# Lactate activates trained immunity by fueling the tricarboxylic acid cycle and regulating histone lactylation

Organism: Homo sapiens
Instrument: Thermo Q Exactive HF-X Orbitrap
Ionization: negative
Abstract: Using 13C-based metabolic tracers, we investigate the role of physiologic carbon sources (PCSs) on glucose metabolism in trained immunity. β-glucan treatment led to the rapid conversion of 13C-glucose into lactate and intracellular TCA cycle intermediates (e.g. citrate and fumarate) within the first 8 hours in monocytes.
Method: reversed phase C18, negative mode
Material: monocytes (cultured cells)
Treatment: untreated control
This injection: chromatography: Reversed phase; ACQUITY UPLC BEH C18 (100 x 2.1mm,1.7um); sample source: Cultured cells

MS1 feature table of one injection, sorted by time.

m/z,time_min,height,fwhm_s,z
116.036,2.61,2.3e4,2,-
145.051,2.61,1.6e4,2,-
138.988,2.61,1.5e4,2,-
75.009,2.63,1.0e5,4,-
145.051,2.63,1.5e4,2,-
94.981,2.63,1.0e5,6,-
102.949,2.63,4.7e4,6,-
126.031,2.63,2.6e4,7,-
112.938,2.64,1.6e4,23,-
140.987,2.64,5.1e4,2,-
127.015,2.65,2.8e4,2,-
158.083,2.65,2.9e4,11,1
76.970,2.65,1.7e4,1,-
145.051,2.66,1.4e4,3,-
94.981,2.67,1.0e5,2,-
78.959,2.67,1.2e4,7,-
116.072,2.68,3.3e4,3,-
101.025,2.69,4.5e4,5,-
94.981,2.69,1.0e5,2,-
140.987,2.70,4.8e4,3,-
75.009,2.71,1.0e5,3,-
101.025,2.71,4.6e4,2,-
142.051,2.71,2.1e4,61,-
135.032,2.71,8.4e3,13,-
134.048,2.72,2.9e4,2,-
88.041,2.72,4.5e4,2,-
134.048,2.73,3.1e4,3,-
126.031,2.73,2.6e4,3,-
138.988,2.73,1.7e4,6,-
101.025,2.74,4.5e4,1,-
105.020,2.74,1.3e4,3,-
116.072,2.74,3.4e4,2,-
102.949,2.75,4.5e4,4,-
118.041,2.75,7.1e3,16,-
151.062,2.75,5.0e3,5,-
111.020,2.75,5.2e4,12,-
122.025,2.75,4.2e4,3,-
105.020,2.75,1.5e4,7,-
130.088,2.76,6.0e4,8,-
145.051,2.76,1.5e4,3,-
88.041,2.76,4.8e4,1,-
134.048,2.77,3.1e4,1,-
88.041,2.78,4.6e4,2,-
140.987,2.78,4.6e4,2,-
116.072,2.78,3.5e4,3,-
99.009,2.78,7.5e3,5,-
94.981,2.79,9.9e4,4,-
112.986,2.79,7.7e4,2,-
124.008,2.80,1.2e5,11,-
151.062,2.80,4.5e3,2,-
101.025,2.80,4.8e4,5,-
88.041,2.80,4.6e4,3,-
140.987,2.80,4.3e4,3,-
125.036,2.80,2.0e4,12,1
76.970,2.81,1.8e4,6,-
135.032,2.81,7.1e3,3,-
122.025,2.82,4.4e4,5,-
145.051,2.82,1.4e4,3,-
126.031,2.83,2.7e4,6,-
119.035,2.83,2.3e4,2,-
99.009,2.83,8.4e3,6,-
124.041,2.84,4.4e4,5,-
101.025,2.84,4.2e4,2,-
94.981,2.86,9.5e4,3,-
126.031,2.86,2.5e4,2,-
138.988,2.86,1.7e4,4,-
76.970,2.86,1.7e4,16,-
135.032,2.86,6.5e3,1,-
102.957,2.86,5.7e3,21,-
112.986,2.86,8.5e4,3,-
116.072,2.86,3.7e4,4,-
151.062,2.86,5.0e3,4,-
101.025,2.86,4.4e4,2,-
140.987,2.87,4.7e4,5,-
134.048,2.88,2.7e4,11,-
124.008,2.88,1.1e5,2,-
112.052,2.88,8.0e4,11,-
88.041,2.88,4.8e4,4,-
103.040,2.88,1.9e4,8,-
158.083,2.89,2.7e4,8,1
78.959,2.89,1.1e4,27,-
147.030,2.89,8.7e3,18,-
145.051,2.89,1.6e4,4,-
127.015,2.90,3.1e4,13,-
99.045,2.90,1.4e4,57,-
112.052,2.91,8.8e4,6,-
130.088,2.91,6.4e4,2,-
111.020,2.91,5.1e4,5,-
101.025,2.91,4.6e4,4,-
102.949,2.91,4.4e4,3,-
103.040,2.91,1.9e4,13,-
135.032,2.91,6.3e3,7,-
93.035,2.91,9.5e3,6,-
136.041,2.91,5.6e3,76,-
75.009,2.91,1.0e5,3,-
112.986,2.91,8.5e4,11,-
122.025,2.91,4.7e4,12,-
129.056,2.91,2.7e4,4,1
151.062,2.91,4.6e3,3,-
88.041,2.92,5.1e4,3,-
116.072,2.92,3.4e4,3,-
130.088,2.93,6.1e4,3,-
132.075,2.93,4.7e3,7,-
96.970,2.93,4.7e4,2,-
140.987,2.93,4.4e4,1,-
140.987,2.95,4.1e4,2,-
138.988,2.95,1.7e4,3,-
151.062,2.95,4.6e3,2,-
102.949,2.96,4.6e4,2,-
124.041,2.96,4.5e4,2,-
137.025,2.96,3.0e4,7,1
129.056,2.96,2.8e4,3,-
99.009,2.96,9.0e3,4,-
117.056,2.96,4.5e3,19,-
145.051,2.97,1.6e4,10,-
130.088,2.97,6.0e4,2,-
94.030,2.97,6.5e3,208,-
88.041,2.98,5.2e4,2,-
105.020,2.98,1.4e4,11,-
136.041,2.98,5.9e3,8,-
151.062,2.98,4.6e3,2,-
102.949,2.99,4.5e4,2,-
110.976,2.99,2.4e4,34,-
111.020,3.00,4.9e4,8,-
116.072,3.00,3.5e4,8,-
138.988,3.00,1.6e4,2,-
101.025,3.00,4.7e4,5,-
126.031,3.00,2.8e4,40,-
138.056,3.00,7.2e3,14,-
112.052,3.00,8.1e4,2,-
130.088,3.00,5.9e4,2,-
127.015,3.00,3.3e4,11,-
135.032,3.00,6.3e3,2,-
151.027,3.01,4.9e4,31,-
96.970,3.01,4.7e4,2,-
124.041,3.01,4.5e4,8,-
99.009,3.02,9.3e3,1,-
102.949,3.02,4.5e4,2,-
88.041,3.03,4.9e4,2,-
75.009,3.05,9.4e4,4,-
112.986,3.05,7.5e4,2,-
117.020,3.05,2.2e4,78,-
151.027,3.05,6.8e4,4,-
88.041,3.05,5.1e4,2,-
102.949,3.05,4.3e4,3,-
101.025,3.06,4.5e4,8,-
138.988,3.06,1.8e4,5,-
140.987,3.07,3.8e4,5,-
83.037,3.07,5.3e3,66,-
96.970,3.08,4.6e4,5,-
88.041,3.08,4.7e4,2,-
111.009,3.08,5.8e3,36,-
145.051,3.11,1.5e4,3,1
102.949,3.12,4.3e4,3,-
99.009,3.12,8.6e3,6,-
135.032,3.12,6.2e3,5,-
151.027,3.12,5.5e4,4,-
111.020,3.12,5.2e4,3,-
116.072,3.12,3.6e4,3,-
124.041,3.13,4.4e4,4,-
87.009,3.13,2.5e4,2,-
103.040,3.14,1.9e4,15,-
116.072,3.14,3.4e4,4,-
138.988,3.14,2.0e4,4,-
110.976,3.15,2.6e4,5,-
111.020,3.16,4.7e4,2,-
102.949,3.16,4.7e4,7,-
124.041,3.16,4.4e4,2,-
151.062,3.16,4.6e3,3,-
75.009,3.18,9.7e4,9,-
116.036,3.18,2.5e4,44,-
135.032,3.18,7.8e3,3,-
112.986,3.19,1.1e5,3,-
145.051,3.19,1.6e4,8,-
138.988,3.19,2.1e4,2,-
99.009,3.19,7.8e3,1,-
124.008,3.20,1.3e5,4,-
112.986,3.20,1.1e5,1,-
88.041,3.20,5.1e4,4,-
101.025,3.20,4.4e4,3,-
157.087,3.20,4.9e3,27,-
124.041,3.20,4.3e4,2,-
71.014,3.21,1.1e4,2,-
112.986,3.22,1.0e5,4,-
124.008,3.22,1.2e5,2,-
134.048,3.22,2.0e4,2,-
101.025,3.23,4.3e4,3,-
87.009,3.23,2.7e4,8,-
130.051,3.23,1.8e4,103,-
124.041,3.24,3.9e4,2,-
140.987,3.24,3.5e4,5,-
99.009,3.25,7.7e3,5,-
151.062,3.25,4.7e3,5,-
116.072,3.25,3.4e4,3,-
94.981,3.26,7.5e4,2,-
112.986,3.27,1.1e5,3,-
75.009,3.27,9.6e4,4,-
130.088,3.27,5.8e4,9,-
102.949,3.27,4.5e4,2,-
110.976,3.27,3.0e4,4,-
